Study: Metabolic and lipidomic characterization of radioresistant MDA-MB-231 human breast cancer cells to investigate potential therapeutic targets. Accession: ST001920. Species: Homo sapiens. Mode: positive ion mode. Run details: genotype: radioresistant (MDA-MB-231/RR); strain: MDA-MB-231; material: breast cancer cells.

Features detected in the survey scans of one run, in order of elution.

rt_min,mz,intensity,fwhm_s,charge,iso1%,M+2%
0.87,608.9,4.2e4,15,-,-,-
0.87,611.8,3.0e4,12,-,-,-
0.87,721.4,2.8e4,6,-,-,-
0.87,625.9,2.1e4,4,-,-,-
0.87,671.9,1.9e4,6,-,-,-
0.87,532.2,3.8e4,3,-,-,-
0.87,579.4,3.2e4,5,-,-,-
0.87,704.5,2.7e4,9,1,48,-
0.87,835.1,2.4e4,6,-,-,-
0.87,744.6,2.2e4,4,-,-,-
0.87,607.6,2.2e4,11,-,-,-
0.87,607.6,2.2e4,3,-,-,-
0.87,730.5,2.1e4,2,-,-,-
0.87,625.4,2.7e4,3,-,-,-
0.87,784.3,2.7e4,4,-,-,-
0.87,564.6,2.1e4,1,-,-,-
0.87,1008.3,2.0e4,5,-,-,-
0.87,642.9,2.0e4,6,-,-,-
0.88,593.3,2.9e4,11,-,-,-
0.88,796.9,2.4e4,3,-,-,-
0.88,776.3,2.3e4,6,-,-,-
0.88,614.7,2.2e4,1,-,-,-
0.88,1016.0,2.0e4,3,-,-,-
0.88,785.5,3.9e4,9,-,-,-
0.88,774.6,3.5e4,9,-,-,-
0.88,808.6,2.8e4,6,-,-,-
0.88,577.4,2.5e4,1,-,-,-
0.88,815.9,2.3e4,3,-,-,-
0.88,671.6,2.2e4,5,-,-,-
0.88,617.0,2.0e4,1,-,-,-
0.88,522.0,2.0e4,2,-,-,-
0.88,610.5,4.0e4,6,-,-,-
0.88,594.3,3.6e4,3,-,-,-
0.88,733.6,3.2e4,6,-,-,-
0.88,591.8,2.3e4,7,-,-,-
0.88,1057.9,2.2e4,3,-,-,-
0.88,686.8,2.1e4,11,-,-,-
0.88,607.6,2.1e4,2,-,-,-
0.88,842.9,2.1e4,5,-,-,-
0.88,565.0,2.0e4,2,-,-,-
